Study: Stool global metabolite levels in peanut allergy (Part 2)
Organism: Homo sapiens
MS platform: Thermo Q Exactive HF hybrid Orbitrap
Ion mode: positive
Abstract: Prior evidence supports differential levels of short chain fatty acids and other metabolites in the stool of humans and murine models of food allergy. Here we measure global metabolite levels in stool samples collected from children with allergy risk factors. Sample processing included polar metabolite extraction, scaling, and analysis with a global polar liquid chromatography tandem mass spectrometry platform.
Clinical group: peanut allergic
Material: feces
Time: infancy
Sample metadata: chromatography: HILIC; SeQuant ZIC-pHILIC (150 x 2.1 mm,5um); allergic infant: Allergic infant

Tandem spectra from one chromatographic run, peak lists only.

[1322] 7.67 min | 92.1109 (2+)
92.1106 : 999, 78.3405 : 261, 75.0602 : 260, 78.3611 : 240, 77.9440 : 235, 81.8843 : 231, 69.0376 : 225, 75.0729 : 208, 71.9634 : 202, 71.9676 : 194, 78.3744 : 193, 71.9150 : 190, 78.3359 : 185, 107.8812 : 181.

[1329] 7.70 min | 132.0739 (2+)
86.0971 : 999.

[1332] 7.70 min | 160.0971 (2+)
142.0864 : 999, 87.0447 : 456, 160.0970 : 368, 74.0608 : 211, 124.0760 : 100, 100.0761 : 64, 96.0815 : 59, 69.0343 : 57, 142.0588 : 52, 114.0918 : 39.

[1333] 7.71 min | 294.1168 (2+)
138.0550 : 999, 276.1081 : 551, 186.0762 : 506, 168.0655 : 407, 126.0551 : 309, 96.0450 : 263, 144.0656 : 243, 84.0451 : 150, 98.0606 : 76, 69.0343 : 64, 81.0342 : 56, 97.0289 : 51, 241.0706 : 39.

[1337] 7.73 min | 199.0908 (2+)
111.0753 : 999, 199.0908 : 964, 153.0858 : 686, 110.0716 : 638, 157.0812 : 467, 181.0788 : 215, 156.0772 : 150, 152.0817 : 140, 84.0645 : 116, 83.0613 : 114, 93.0455 : 85, 94.0485 : 77, 182.0450 : 49, 96.0643 : 46.

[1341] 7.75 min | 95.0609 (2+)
95.0610 : 999, 68.0503 : 165, 81.7239 : 11, 78.1826 : 10, 78.2081 : 9, 78.2710 : 9, 85.6255 : 9, 77.9407 : 9, 85.5542 : 9, 78.3163 : 9, 64.4126 : 8, 81.8342 : 8, 78.3043 : 8, 78.2229 : 8.

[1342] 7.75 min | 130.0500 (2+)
84.0451 : 999, 130.0501 : 263, 84.0815 : 261, 56.0504 : 65.

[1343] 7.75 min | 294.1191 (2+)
138.0550 : 999, 276.1082 : 585, 186.0762 : 519, 168.0656 : 396, 126.0554 : 283, 96.0450 : 276, 144.0657 : 235, 84.0450 : 126, 98.0609 : 94, 81.0343 : 91, 69.0344 : 75, 259.0824 : 64, 97.0293 : 54, 53.0395 : 33.

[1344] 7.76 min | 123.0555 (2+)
81.0454 : 999, 123.0556 : 925, 95.0610 : 450, 68.0503 : 56.

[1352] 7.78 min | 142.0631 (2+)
124.0593 : 999, 82.0487 : 360, 81.0455 : 184, 96.0642 : 183, 82.0428 : 60, 95.0611 : 46.

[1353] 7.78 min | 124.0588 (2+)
124.0593 : 999, 82.0486 : 659, 96.0642 : 368, 81.0454 : 346, 82.0427 : 114, 95.0609 : 88, 69.0538 : 39, 68.0504 : 23.

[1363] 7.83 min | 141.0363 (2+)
123.0556 : 999, 81.0454 : 438, 95.0610 : 186.

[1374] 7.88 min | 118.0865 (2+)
118.0866 : 999, 58.0660 : 161, 59.0738 : 137, 72.0817 : 15, 76.0401 : 6.

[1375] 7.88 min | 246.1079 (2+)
114.0665 : 999, 246.1086 : 602, 73.0291 : 56.

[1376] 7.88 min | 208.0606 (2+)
162.0550 : 999, 144.0445 : 181, 190.0500 : 132, 190.1076 : 121, 172.0970 : 62, 208.0605 : 55, 116.0499 : 38.

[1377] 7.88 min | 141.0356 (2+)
123.0555 : 999, 81.0454 : 527, 95.0609 : 245.

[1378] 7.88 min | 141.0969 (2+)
123.0556 : 999, 81.0454 : 431, 95.0609 : 174.

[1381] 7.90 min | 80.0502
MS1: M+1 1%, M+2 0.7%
80.0502 : 999, 53.0396 : 17.

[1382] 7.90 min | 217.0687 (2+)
217.0684 : 999, 116.0709 : 264, 70.0659 : 130, 74.0608 : 88, 199.0600 : 74, 153.0548 : 39, 77.9456 : 15, 132.5757 : 15, 199.1087 : 15, 58.9375 : 13, 171.0653 : 13, 88.8792 : 11, 155.0351 : 11, 85.1631 : 11.

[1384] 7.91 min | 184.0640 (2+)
184.0639 : 999, 104.1074 : 684, 60.0816 : 127, 86.0972 : 27.

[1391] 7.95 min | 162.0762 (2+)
84.0451 : 999, 116.0709 : 760, 102.0555 : 447, 130.0500 : 437, 56.0503 : 386, 144.0656 : 311, 162.0764 : 291, 126.0550 : 222, 74.0608 : 171, 145.0496 : 150, 120.0658 : 145, 98.0605 : 69, 99.0443 : 64, 74.0244 : 52.

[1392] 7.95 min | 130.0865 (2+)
84.0451 : 999, 84.0814 : 720, 130.0864 : 265, 56.0504 : 50.

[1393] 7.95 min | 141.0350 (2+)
123.0556 : 999, 81.0454 : 508, 95.0610 : 210.

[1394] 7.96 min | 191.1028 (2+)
85.0654 : 999, 132.0545 : 584, 84.0813 : 546, 67.0551 : 535, 128.0709 : 453, 145.0975 : 341, 84.0452 : 336, 148.0970 : 331, 191.1046 : 188, 130.0504 : 137, 77.9437 : 131, 77.9490 : 98, 171.1147 : 97, 80.8962 : 95.

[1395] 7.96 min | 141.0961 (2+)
123.0555 : 999, 81.0454 : 518, 95.0609 : 230.

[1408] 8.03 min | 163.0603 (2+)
61.0293 : 999, 85.0291 : 843, 91.0396 : 718, 73.0292 : 481, 97.0291 : 239, 69.0343 : 75, 127.0390 : 70, 89.0603 : 55, 57.0344 : 53, 115.0393 : 50.

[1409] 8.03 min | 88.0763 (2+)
88.0764 : 999, 70.0659 : 239.

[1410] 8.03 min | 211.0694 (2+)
211.0693 : 999, 194.0429 : 204, 72.0816 : 154, 122.0970 : 127, 122.0239 : 100, 167.1181 : 94, 150.0917 : 91, 139.1232 : 74, 152.0336 : 68, 80.0503 : 58, 217.7359 : 30, 153.6330 : 29, 169.0581 : 29, 120.0813 : 27.

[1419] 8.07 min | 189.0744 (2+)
130.0501 : 999, 84.0451 : 637, 172.0604 : 143, 147.0763 : 61, 189.0716 : 48, 129.0660 : 46, 143.0814 : 45.

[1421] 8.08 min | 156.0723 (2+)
109.0637 : 999, 60.0574 : 774, 138.0486 : 713, 63.0182 : 491, 156.0723 : 239, 107.0658 : 220, 91.0405 : 59, 78.0678 : 54, 77.0283 : 49.

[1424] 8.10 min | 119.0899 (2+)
119.0901 : 999, 59.0694 : 109, 60.0772 : 89, 58.0660 : 72, 59.0738 : 52, 73.0850 : 21, 78.2358 : 7, 81.7526 : 6, 85.5122 : 6, 58.9369 : 6, 72.0817 : 6, 71.8544 : 6, 85.5893 : 6, 78.1943 : 6.

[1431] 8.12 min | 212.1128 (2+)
163.0601 : 999, 91.0396 : 790, 145.0495 : 690, 85.0291 : 582, 61.0292 : 421, 127.0392 : 351, 58.0660 : 241, 97.0290 : 232, 72.0815 : 205, 123.0112 : 167, 73.0291 : 165, 90.0921 : 132, 88.0763 : 70.

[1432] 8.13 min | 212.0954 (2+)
212.0952 : 999, 163.0602 : 201, 91.0396 : 147, 145.0496 : 117, 85.0291 : 110, 61.0292 : 70, 127.0392 : 66, 97.0290 : 52, 58.0660 : 46, 72.0816 : 45, 123.0112 : 35, 90.0919 : 32, 73.0292 : 25, 88.0763 : 16.

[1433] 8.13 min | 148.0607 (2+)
106.0503 : 999, 60.0453 : 576, 88.0401 : 342, 102.0559 : 165, 102.0919 : 109, 130.0501 : 88, 107.8735 : 86, 77.5696 : 82, 84.7442 : 78, 88.6887 : 68, 77.9424 : 67, 107.8811 : 66, 148.0605 : 66, 58.9341 : 66.

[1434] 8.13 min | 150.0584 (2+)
104.0534 : 999, 56.0504 : 739, 133.0319 : 729, 61.0115 : 488, 102.0555 : 238, 150.0584 : 217, 87.0270 : 65, 74.0243 : 56, 74.0607 : 48.

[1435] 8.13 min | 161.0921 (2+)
90.0556 : 999, 161.0920 : 742, 115.0870 : 226, 100.0764 : 78, 81.9036 : 33, 75.1058 : 31, 94.0235 : 30, 78.3767 : 30.

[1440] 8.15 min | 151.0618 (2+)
134.0353 : 999, 105.0571 : 995, 57.0537 : 610, 56.0503 : 518, 61.0115 : 480, 151.0620 : 344, 104.0533 : 285, 62.0148 : 277, 103.0588 : 246, 102.0554 : 115, 62.0108 : 113, 88.0304 : 63, 133.0318 : 58, 74.0243 : 50.

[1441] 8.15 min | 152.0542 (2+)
106.0490 : 999, 56.0503 : 822, 135.0274 : 664, 63.0072 : 513, 152.0550 : 316, 102.0555 : 249, 134.0601 : 159, 104.0533 : 76, 73.0655 : 65, 89.0227 : 61, 74.0607 : 60, 74.0244 : 59, 61.0114 : 55, 135.1016 : 36.

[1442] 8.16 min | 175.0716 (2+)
175.0715 : 999, 61.0405 : 332, 115.0393 : 244, 97.0289 : 171, 85.0291 : 159, 129.1023 : 73, 72.0812 : 69, 69.0341 : 47, 118.0867 : 45, 70.0295 : 41, 114.0553 : 39, 86.0966 : 14, 102.5786 : 13, 100.0399 : 12.

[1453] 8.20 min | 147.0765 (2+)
129.0660 : 999, 86.0607 : 340, 104.0710 : 191, 123.9642 : 175, 84.0449 : 164, 112.0399 : 101, 130.0504 : 101, 58.0661 : 89, 81.0343 : 88, 64.9282 : 51, 69.0342 : 45, 107.8857 : 34, 83.0500 : 32.

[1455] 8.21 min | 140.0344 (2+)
140.0342 : 999, 78.0344 : 39, 112.0396 : 28, 96.0446 : 14, 51.0238 : 9, 84.7435 : 7, 81.0217 : 7, 107.8820 : 7, 93.0077 : 6, 77.4998 : 6, 58.9376 : 6, 97.6041 : 6, 122.0436 : 5, 81.0609 : 5.

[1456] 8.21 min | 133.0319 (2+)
87.0270 : 999, 133.0319 : 737, 61.0115 : 632, 87.1003 : 339, 85.0291 : 142, 58.9958 : 85, 86.0971 : 82, 105.0009 : 61, 105.0374 : 59, 72.0035 : 52, 70.0741 : 51, 75.0269 : 50, 85.0112 : 49, 74.9906 : 47.

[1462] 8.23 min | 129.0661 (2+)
86.0606 : 999, 84.0450 : 911, 69.0343 : 661, 84.0814 : 634, 129.0658 : 538, 58.0659 : 411, 56.0139 : 272, 112.0400 : 193, 73.0404 : 170, 78.2006 : 95, 83.0612 : 59, 85.4728 : 54, 81.6424 : 44, 85.4309 : 41.

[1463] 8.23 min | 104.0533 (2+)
61.0115 : 999, 56.0503 : 354, 86.0605 : 37.

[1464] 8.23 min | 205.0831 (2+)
188.0706 : 999, 146.0600 : 256, 118.0654 : 229, 132.0808 : 57, 144.0808 : 55, 143.0730 : 53, 159.0916 : 49, 115.0545 : 44, 60.0453 : 42, 130.0502 : 36, 91.0548 : 35, 102.0554 : 31.

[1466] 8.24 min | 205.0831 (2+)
188.0707 : 999, 146.0600 : 258, 118.0654 : 255, 143.0729 : 57, 132.0809 : 56, 144.0808 : 56, 115.0545 : 55, 159.0918 : 47, 60.0452 : 43, 91.0548 : 37, 130.0500 : 31.

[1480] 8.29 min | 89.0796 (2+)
89.0796 : 999, 71.0693 : 245, 72.0816 : 35, 72.0452 : 10, 107.8813 : 7.

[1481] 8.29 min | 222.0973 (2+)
138.0549 : 999, 186.0760 : 808, 126.0551 : 770, 204.0868 : 641, 144.0656 : 639, 222.0983 : 460, 168.0656 : 441, 96.0449 : 380, 84.0450 : 355, 98.0605 : 174, 60.0451 : 161, 187.0599 : 116, 97.0287 : 99, 56.0503 : 96.

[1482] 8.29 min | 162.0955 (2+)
144.0656 : 999, 98.0604 : 561, 116.0711 : 519, 99.0445 : 398, 84.0451 : 385, 162.0953 : 353, 90.0555 : 306, 145.0495 : 291, 91.0590 : 256, 71.0499 : 127, 153.7469 : 119, 70.0658 : 117, 116.1072 : 113, 74.0608 : 104.

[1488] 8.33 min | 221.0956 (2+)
56.0504 : 999, 221.0957 : 551, 88.0222 : 537, 86.0607 : 494, 134.0272 : 264, 175.0899 : 214, 185.0445 : 59, 144.0659 : 46, 158.0629 : 43, 139.0390 : 41.

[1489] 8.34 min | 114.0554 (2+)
68.0503 : 999, 114.0554 : 336, 79.0548 : 63, 69.0706 : 63, 96.0812 : 56.

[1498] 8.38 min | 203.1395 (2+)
84.0814 : 999, 140.1070 : 998, 203.1392 : 390, 157.1336 : 163, 116.0706 : 83, 130.0868 : 64, 70.0659 : 52, 57.0346 : 38, 60.0454 : 37.

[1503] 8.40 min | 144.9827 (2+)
99.0558 : 999, 121.9665 : 468, 62.9299 : 200, 56.0503 : 176, 144.9822 : 35, 86.1725 : 31.

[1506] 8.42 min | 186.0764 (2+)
138.0550 : 999, 144.0657 : 684, 186.0761 : 442, 126.0552 : 386, 96.0450 : 357, 98.0606 : 214, 168.0656 : 196, 60.0452 : 107, 84.0451 : 99, 97.0290 : 97, 145.0610 : 86, 109.0287 : 73, 80.0502 : 70, 81.0342 : 62.

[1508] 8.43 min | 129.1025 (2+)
84.0814 : 999, 129.1024 : 330, 86.0606 : 60, 56.0503 : 57, 84.0451 : 55, 69.0343 : 38.

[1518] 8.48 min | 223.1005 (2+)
139.0586 : 999, 56.0504 : 739, 187.0798 : 677, 205.0899 : 553, 169.0690 : 458, 127.0588 : 457, 145.0693 : 338, 86.0609 : 283, 90.0179 : 277, 138.0545 : 204, 97.0483 : 187, 126.0554 : 172, 85.0485 : 152, 144.0658 : 152.

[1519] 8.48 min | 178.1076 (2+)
132.1021 : 999, 56.0504 : 814, 102.0554 : 709, 178.1073 : 629, 74.0608 : 225, 74.0245 : 144, 84.0450 : 89, 59.0501 : 65.

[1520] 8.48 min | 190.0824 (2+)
131.0452 : 999, 101.0714 : 473, 85.0403 : 320, 130.0500 : 225, 147.0767 : 169, 173.0558 : 159, 59.0613 : 151, 145.0613 : 85, 88.0398 : 70, 144.1021 : 56, 84.0449 : 46, 172.0969 : 46, 116.0711 : 46.

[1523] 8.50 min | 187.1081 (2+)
70.0659 : 999, 187.1078 : 410, 113.0002 : 182, 116.0710 : 141, 139.0588 : 105, 145.0695 : 60.

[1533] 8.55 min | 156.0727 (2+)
110.0716 : 999, 109.0637 : 690, 60.0574 : 593, 138.0485 : 431, 63.0182 : 380, 156.0765 : 346, 107.0657 : 160, 114.0553 : 73, 93.0452 : 53, 91.0403 : 52, 83.0610 : 33.
